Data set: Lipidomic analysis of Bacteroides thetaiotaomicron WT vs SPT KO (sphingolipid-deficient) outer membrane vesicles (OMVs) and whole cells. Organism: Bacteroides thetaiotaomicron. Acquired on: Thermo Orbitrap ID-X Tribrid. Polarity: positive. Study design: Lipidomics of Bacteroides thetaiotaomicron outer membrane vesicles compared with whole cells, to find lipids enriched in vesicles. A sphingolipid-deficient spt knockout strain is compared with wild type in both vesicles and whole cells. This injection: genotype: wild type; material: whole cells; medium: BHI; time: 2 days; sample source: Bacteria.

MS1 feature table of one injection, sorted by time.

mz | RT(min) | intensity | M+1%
884.740 | 13.53 | 1.3e5 | -
492.842 | 13.53 | 1.3e5 | -
398.884 | 13.53 | 1.1e5 | -
932.695 | 13.53 | 9.2e4 | -
790.753 | 13.53 | 8.7e4 | -
611.812 | 13.53 | 8.4e4 | -
200.938 | 13.53 | 7.7e4 | -
685.804 | 13.53 | 7.0e4 | -
571.856 | 13.53 | 6.6e4 | -
682.795 | 13.54 | 1.0e5 | -
618.807 | 13.54 | 3.5e5 | -
554.463 | 13.54 | 3.5e5 | 22
584.868 | 13.54 | 1.5e5 | -
644.802 | 13.54 | 1.1e5 | -
703.788 | 13.54 | 8.9e4 | -
718.277 | 13.54 | 7.7e4 | -
700.782 | 13.54 | 7.6e4 | -
317.324 | 13.55 | 3.6e5 | -
400.879 | 13.55 | 3.6e5 | -
870.724 | 13.55 | 2.0e5 | -
728.783 | 13.55 | 1.5e5 | -
844.725 | 13.55 | 1.5e5 | -
495.870 | 13.55 | 9.4e4 | -
730.776 | 13.55 | 8.6e4 | -
506.858 | 13.55 | 7.9e4 | -
607.800 | 13.55 | 6.8e4 | -
624.824 | 13.55 | 4.1e5 | -
508.882 | 13.55 | 3.7e5 | -
376.902 | 13.55 | 3.6e5 | -
560.830 | 13.55 | 8.9e4 | -
290.296 | 13.55 | 8.8e4 | -
699.790 | 13.55 | 7.7e4 | -
712.790 | 13.55 | 7.2e4 | -
1000.682 | 13.55 | 7.2e4 | -
702.786 | 13.55 | 7.2e4 | -
468.867 | 13.56 | 3.0e5 | -
808.754 | 13.56 | 2.1e5 | -
516.880 | 13.56 | 1.9e5 | -
700.810 | 13.56 | 1.8e5 | -
722.766 | 13.56 | 7.3e4 | -
1068.671 | 13.56 | 7.3e4 | -
378.924 | 13.57 | 4.6e5 | -
455.313 | 13.57 | 4.2e5 | -
452.870 | 13.57 | 2.9e5 | -
234.950 | 13.57 | 2.1e5 | -
282.204 | 13.57 | 2.0e5 | -
430.872 | 13.57 | 1.1e5 | -
662.788 | 13.57 | 8.6e4 | -
345.879 | 13.57 | 8.5e4 | -
604.817 | 13.57 | 8.3e4 | -
444.888 | 13.57 | 7.8e4 | -
570.823 | 13.57 | 6.5e4 | -
232.928 | 13.57 | 2.1e5 | -
274.975 | 13.57 | 1.7e5 | -
690.789 | 13.57 | 9.1e4 | -
586.831 | 13.57 | 9.0e4 | -
514.844 | 13.57 | 8.9e4 | -
708.750 | 13.57 | 8.5e4 | -
521.852 | 13.57 | 8.2e4 | -
310.238 | 13.57 | 6.6e4 | -
678.796 | 13.58 | 3.3e5 | -
686.794 | 13.58 | 3.3e5 | -
604.792 | 13.58 | 2.7e5 | 16
362.886 | 13.58 | 2.5e5 | -
714.767 | 13.58 | 2.3e5 | -
545.830 | 13.58 | 1.3e5 | -
760.799 | 13.58 | 1.2e5 | -
597.809 | 13.58 | 1.2e5 | -
583.823 | 13.58 | 1.1e5 | -
762.780 | 13.58 | 1.0e5 | -
612.840 | 13.58 | 8.6e4 | -
559.845 | 13.58 | 8.6e4 | -
416.856 | 13.58 | 8.2e4 | -
635.800 | 13.58 | 7.1e4 | -
706.773 | 13.58 | 6.8e4 | -
386.923 | 13.59 | 2.7e5 | -
696.782 | 13.59 | 1.2e5 | -
290.925 | 13.59 | 1.0e5 | -
297.924 | 13.59 | 9.6e4 | -
1027.767 | 13.59 | 9.5e4 | 67
272.295 | 13.59 | 7.1e4 | -
532.830 | 13.59 | 7.1e4 | -
332.316 | 13.59 | 6.9e4 | -
462.850 | 13.59 | 2.3e5 | -
454.867 | 13.59 | 2.2e5 | -
946.710 | 13.59 | 9.9e4 | -
651.810 | 13.59 | 9.4e4 | -
549.829 | 13.59 | 8.8e4 | -
876.741 | 13.59 | 8.7e4 | -
733.784 | 13.59 | 7.0e4 | -
740.767 | 13.60 | 3.3e5 | -
318.876 | 13.60 | 3.0e5 | -
816.752 | 13.60 | 1.9e5 | -
576.815 | 13.60 | 1.2e5 | -
706.827 | 13.60 | 1.2e5 | -
563.815 | 13.60 | 9.2e4 | -
481.854 | 13.60 | 7.9e4 | -
619.811 | 13.60 | 7.4e4 | -
427.882 | 13.61 | 1.2e5 | 35
906.696 | 13.61 | 7.6e4 | -
864.707 | 13.61 | 7.5e4 | -
802.737 | 13.61 | 2.2e5 | 36
782.755 | 13.61 | 1.8e5 | -
830.768 | 13.61 | 9.8e4 | -
938.712 | 13.61 | 9.1e4 | -
628.794 | 13.61 | 8.8e4 | -
505.840 | 13.61 | 7.7e4 | -
746.784 | 13.62 | 1.7e5 | -
850.742 | 13.62 | 1.2e5 | -
413.867 | 13.62 | 8.9e4 | -
557.840 | 13.62 | 8.4e4 | -
727.767 | 13.62 | 8.2e4 | -
638.810 | 13.62 | 8.1e4 | -
579.823 | 13.63 | 1.6e5 | -
648.801 | 13.63 | 7.1e4 | -
646.780 | 13.63 | 2.2e5 | -
734.750 | 13.63 | 1.3e5 | -
511.836 | 13.63 | 1.1e5 | -
559.811 | 13.63 | 8.2e4 | -
421.233 | 13.63 | 7.4e4 | -
1006.699 | 13.63 | 7.0e4 | -
232.928 | 13.64 | 2.2e5 | -
457.272 | 13.64 | 1.9e5 | -
714.826 | 13.64 | 8.6e4 | -
404.933 | 13.64 | 8.4e4 | -
771.775 | 13.64 | 7.3e4 | -
717.776 | 13.65 | 6.6e4 | -
218.911 | 13.65 | 7.8e4 | -
631.803 | 13.66 | 9.9e4 | -
487.858 | 13.66 | 7.9e4 | -
795.754 | 13.66 | 7.4e4 | -
454.851 | 13.66 | 3.3e5 | -
578.792 | 13.66 | 1.2e5 | -
709.781 | 13.66 | 9.6e4 | -
743.775 | 13.66 | 9.0e4 | -
412.899 | 13.66 | 7.6e4 | -
516.822 | 13.67 | 2.9e5 | -
630.841 | 13.67 | 1.2e5 | -
600.817 | 13.67 | 7.6e4 | -
232.928 | 13.68 | 2.2e5 | -
424.363 | 13.68 | 6.9e4 | -
384.868 | 13.69 | 7.1e4 | -
548.838 | 13.71 | 3.9e5 | -
386.864 | 13.71 | 3.8e5 | -
720.784 | 13.71 | 1.5e5 | -
466.871 | 13.71 | 8.3e4 | -
684.813 | 13.72 | 8.8e4 | -
859.606 | 13.73 | 2.2e5 | 58
652.797 | 13.73 | 2.1e5 | -
590.827 | 13.73 | 1.2e5 | -
486.867 | 13.74 | 2.1e5 | -
522.839 | 13.74 | 2.0e5 | -
756.755 | 13.76 | 7.4e4 | -
254.910 | 13.76 | 7.0e4 | -
418.880 | 13.76 | 4.9e5 | 9
627.799 | 13.76 | 8.7e4 | -
434.882 | 13.77 | 8.6e4 | -
226.952 | 13.77 | 7.6e4 | -
604.842 | 13.77 | 7.4e4 | -
554.855 | 13.78 | 8.0e4 | -
658.814 | 13.79 | 1.1e5 | -
262.923 | 13.80 | 7.7e4 | -
497.841 | 13.83 | 1.2e5 | -
226.180 | 13.83 | 8.5e4 | -
565.828 | 13.83 | 6.9e4 | -
322.898 | 13.86 | 8.0e4 | -
293.175 | 13.87 | 9.4e4 | -
654.332 | 13.89 | 1.1e5 | -
435.870 | 13.89 | 8.3e4 | -
367.883 | 13.89 | 8.9e4 | -
471.841 | 13.94 | 1.2e5 | -
1288.023 | 13.99 | 6.6e4 | -
1271.973 | 14.01 | 8.0e4 | -
1301.035 | 14.01 | 6.7e4 | 88
299.895 | 14.02 | 1.0e5 | -
1276.353 | 14.05 | 1.0e5 | 120
1287.020 | 14.05 | 8.7e4 | -
1273.004 | 14.06 | 9.4e4 | 84
1257.957 | 14.06 | 9.0e4 | 61
403.854 | 14.06 | 8.7e4 | -
1274.983 | 14.06 | 6.6e4 | 76
1243.941 | 14.08 | 8.6e4 | 63
429.853 | 14.11 | 1.3e5 | -
249.918 | 14.16 | 8.6e4 | -
446.843 | 14.18 | 7.7e4 | -
313.911 | 14.18 | 9.4e4 | -
280.924 | 14.18 | 6.6e4 | -
245.923 | 14.19 | 1.2e5 | -
443.869 | 14.19 | 1.1e5 | -
232.928 | 14.19 | 7.8e4 | -
508.814 | 14.19 | 7.3e4 | -
231.908 | 14.20 | 1.9e5 | -
263.934 | 14.20 | 1.6e5 | -
375.881 | 14.20 | 1.3e5 | -
277.950 | 14.20 | 7.1e4 | -
361.866 | 14.21 | 1.3e5 | -
393.892 | 14.21 | 9.2e4 | -
379.876 | 14.21 | 7.4e4 | -
573.827 | 14.21 | 6.9e4 | -
491.824 | 14.22 | 2.1e5 | 7
